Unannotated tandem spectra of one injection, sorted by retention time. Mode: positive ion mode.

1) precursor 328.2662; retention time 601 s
75.026 (100)
93.037 (10)
98.984 (51)
117.073 (14)
136.905 (2)
145.100 (2)
286.218 (14)
304.229 (4)

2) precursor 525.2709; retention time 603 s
57.072 (3)
72.081 (30)
89.072 (3)
97.904 (3)
107.085 (4)
136.075 (100)
171.149 (20)
190.123 (7)
199.144 (15)
235.143 (85)
263.139 (19)
299.139 (44)
300.142 (4)
327.133 (7)

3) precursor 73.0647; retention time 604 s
69.313 (9)
73.065 (100)

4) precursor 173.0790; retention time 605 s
55.054 (4)
56.001 (4)
57.070 (4)
67.054 (24)
80.009 (4)
81.070 (5)
83.049 (9)
93.070 (5)
95.086 (7)
99.913 (5)
104.008 (18)
109.101 (43)
111.044 (10)
122.019 (9)
130.966 (9)
132.003 (88)
132.081 (7)
150.014 (8)
155.070 (8)
173.079 (100)

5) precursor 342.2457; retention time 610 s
67.054 (5)
75.026 (81)
81.070 (3)
93.037 (6)
95.049 (3)
95.085 (5)
105.033 (4)
106.883 (3)
117.073 (15)
121.100 (4)
149.096 (3)
152.965 (4)
153.091 (4)
159.117 (4)
163.075 (5)
195.101 (4)
240.232 (100)
256.211 (4)
267.160 (5)
301.140 (30)
311.935 (3)
311.975 (4)

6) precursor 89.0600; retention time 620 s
60.081 (9)
70.065 (100)
72.044 (86)
72.081 (41)

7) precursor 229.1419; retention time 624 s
57.070 (9)
67.054 (8)
69.070 (9)
95.085 (26)
101.964 (13)
109.101 (13)
116.952 (9)
135.117 (9)
145.954 (15)
147.951 (8)
175.147 (8)
229.141 (100)

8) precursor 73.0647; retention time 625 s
60.550 (11)
73.065 (100)

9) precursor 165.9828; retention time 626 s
59.049 (46)
73.065 (100)
73.107 (5)
80.062 (4)
83.930 (7)
84.960 (37)
87.044 (5)
95.085 (9)
107.086 (14)
111.020 (29)
123.081 (4)
124.916 (5)
124.956 (80)
125.956 (6)
125.964 (27)
139.051 (4)
142.967 (64)
143.967 (7)
165.983 (5)

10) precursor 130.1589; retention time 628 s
68.993 (4)
72.937 (5)
77.999 (12)
82.996 (2)
87.004 (9)
89.060 (5)
111.968 (5)
112.967 (13)
113.964 (100)
114.965 (3)
127.979 (8)
130.159 (5)

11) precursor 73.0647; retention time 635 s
56.193 (16)
73.065 (100)

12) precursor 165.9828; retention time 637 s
59.049 (41)
73.065 (100)
79.985 (5)
84.960 (23)
87.044 (5)
93.070 (5)
95.085 (7)
111.021 (22)
124.956 (59)
125.964 (7)
142.967 (76)
149.023 (5)
165.983 (6)

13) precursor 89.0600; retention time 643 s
70.065 (79)
72.044 (100)
72.081 (26)
80.057 (21)

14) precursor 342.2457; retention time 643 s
64.002 (4)
75.026 (100)
77.920 (4)
95.086 (5)
105.033 (8)
117.073 (11)
153.092 (5)
163.074 (7)
301.110 (6)
301.140 (36)
302.146 (8)

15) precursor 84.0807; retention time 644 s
56.050 (87)
84.081 (100)

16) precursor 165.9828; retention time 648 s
59.049 (42)
73.065 (100)
84.960 (10)
93.918 (5)
94.893 (5)
101.043 (6)
106.057 (5)
107.049 (5)
111.021 (26)
124.087 (7)
124.956 (51)
125.965 (10)
142.967 (57)

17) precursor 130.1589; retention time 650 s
68.993 (3)
72.937 (5)
75.026 (3)
77.999 (13)
82.997 (3)
84.081 (3)
87.004 (10)
89.060 (7)
111.968 (4)
112.967 (18)
113.964 (100)
114.966 (2)
127.979 (8)
130.159 (8)

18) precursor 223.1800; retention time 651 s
67.054 (9)
72.937 (4)
73.065 (6)
95.049 (13)
96.972 (5)
97.969 (24)
113.964 (50)
129.138 (19)
137.964 (22)
138.972 (6)
140.962 (9)
141.935 (3)
141.958 (52)
149.023 (100)
150.027 (8)
155.975 (5)
156.983 (5)
159.946 (8)
159.968 (3)
177.054 (7)
182.962 (8)
200.972 (3)

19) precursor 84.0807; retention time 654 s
56.050 (36)
84.080 (100)

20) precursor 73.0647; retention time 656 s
68.253 (16)
73.065 (100)

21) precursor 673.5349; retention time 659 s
75.026 (100)
93.036 (4)
117.073 (25)
247.019 (2)
286.218 (20)
304.229 (11)
328.266 (11)
421.427 (2)

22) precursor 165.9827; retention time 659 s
52.916 (4)
57.030 (4)
59.049 (32)
64.088 (4)
73.065 (100)
84.937 (5)
111.020 (19)
124.087 (6)
124.956 (46)
125.964 (12)
137.059 (7)
137.096 (5)
142.967 (40)
143.967 (6)
147.080 (6)
149.023 (6)

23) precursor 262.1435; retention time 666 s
75.026 (21)
82.057 (2)
93.037 (3)
113.963 (2)
150.167 (2)
161.096 (14)
165.055 (2)
166.057 (2)
175.795 (2)
191.034 (4)
221.116 (9)
224.191 (2)
262.143 (100)

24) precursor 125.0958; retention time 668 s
111.020 (100)

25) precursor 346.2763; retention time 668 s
75.026 (100)
76.025 (2)
89.042 (3)
93.037 (6)
117.073 (15)
230.211 (4)
242.230 (5)
260.240 (2)
286.219 (66)
287.222 (7)
304.230 (19)

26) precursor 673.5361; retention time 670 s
75.026 (100)
93.037 (8)
117.073 (29)
286.219 (19)
287.223 (2)
304.230 (10)
328.265 (8)

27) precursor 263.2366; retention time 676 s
75.026 (100)
191.034 (11)
192.092 (9)

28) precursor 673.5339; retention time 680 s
75.026 (100)
76.026 (2)
89.042 (4)
93.037 (7)
117.073 (38)
286.219 (22)
304.228 (10)
328.265 (9)

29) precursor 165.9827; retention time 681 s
59.049 (41)
66.048 (5)
73.065 (100)
105.033 (6)
111.020 (26)
124.087 (10)
124.956 (36)
142.967 (38)

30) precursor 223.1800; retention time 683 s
67.054 (8)
73.065 (5)
95.049 (15)
97.969 (4)
113.964 (10)
129.138 (21)
137.964 (27)
138.972 (6)
140.961 (4)
141.935 (4)
141.958 (11)
149.023 (100)
150.027 (8)
155.975 (4)
156.983 (4)
159.946 (8)
177.054 (9)
182.961 (8)

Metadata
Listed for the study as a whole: Bacteria, Fungi
Instrument: Q Exactive Plus
Sample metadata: method: reverse phase LC-MS/MS, Q Exactive Plus; material: surface swab extract (ethanol) of wetted wood coupon; extract: ethanol swab extract
Project: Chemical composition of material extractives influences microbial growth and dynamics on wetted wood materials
